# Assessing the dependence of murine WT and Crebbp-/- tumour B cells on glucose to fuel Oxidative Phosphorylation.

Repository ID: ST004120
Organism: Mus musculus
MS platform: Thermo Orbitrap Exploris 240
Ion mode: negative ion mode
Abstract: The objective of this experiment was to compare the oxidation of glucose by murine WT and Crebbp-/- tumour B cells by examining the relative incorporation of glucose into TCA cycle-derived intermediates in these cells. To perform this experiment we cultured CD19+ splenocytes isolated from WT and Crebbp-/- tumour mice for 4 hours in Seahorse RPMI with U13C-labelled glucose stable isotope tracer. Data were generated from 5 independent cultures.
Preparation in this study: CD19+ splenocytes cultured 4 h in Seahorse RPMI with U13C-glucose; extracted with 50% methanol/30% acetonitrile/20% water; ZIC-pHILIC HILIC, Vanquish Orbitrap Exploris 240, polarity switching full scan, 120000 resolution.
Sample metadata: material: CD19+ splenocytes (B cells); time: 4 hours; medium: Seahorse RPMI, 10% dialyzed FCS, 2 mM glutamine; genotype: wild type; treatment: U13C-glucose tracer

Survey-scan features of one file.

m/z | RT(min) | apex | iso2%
578.773 | 15.46 | 1.9e5 | -
872.647 | 15.46 | 1.7e5 | -
766.683 | 15.46 | 1.4e5 | -
477.811 | 15.46 | 1.3e5 | -
485.798 | 15.46 | 1.2e5 | -
652.731 | 15.46 | 1.2e5 | -
391.843 | 15.46 | 1.2e5 | -
599.749 | 15.46 | 1.1e5 | -
591.763 | 15.46 | 8.7e4 | -
284.898 | 15.46 | 8.4e4 | -
705.714 | 15.46 | 8.0e4 | -
180.932 | 15.46 | 6.8e4 | -
713.701 | 15.46 | 6.1e4 | -
619.745 | 15.46 | 5.6e4 | -
540.778 | 15.46 | 5.4e4 | -
744.700 | 15.46 | 5.4e4 | -
288.896 | 15.46 | 5.4e4 | -
425.330 | 15.46 | 5.2e4 | -
641.739 | 15.46 | 5.1e4 | -
700.711 | 15.46 | 4.7e4 | -
384.854 | 15.46 | 4.2e4 | -
472.808 | 15.47 | 3.8e5 | -
660.719 | 15.47 | 2.4e5 | -
782.657 | 15.47 | 1.3e5 | -
516.798 | 15.47 | 1.2e5 | -
888.621 | 15.47 | 1.2e5 | -
368.842 | 15.47 | 1.0e5 | -
493.785 | 15.47 | 9.4e4 | -
399.830 | 15.47 | 6.9e4 | -
474.806 | 15.47 | 6.8e4 | -
638.737 | 15.47 | 6.5e4 | -
615.723 | 15.47 | 6.1e4 | -
596.744 | 15.47 | 6.0e4 | -
760.675 | 15.47 | 5.4e4 | -
710.699 | 15.47 | 4.3e4 | -
94.066 | 15.47 | 3.3e4 | -
554.754 | 15.49 | 2.9e5 | -
488.782 | 15.49 | 2.5e5 | -
440.803 | 15.49 | 2.4e5 | -
532.772 | 15.49 | 1.7e5 | -
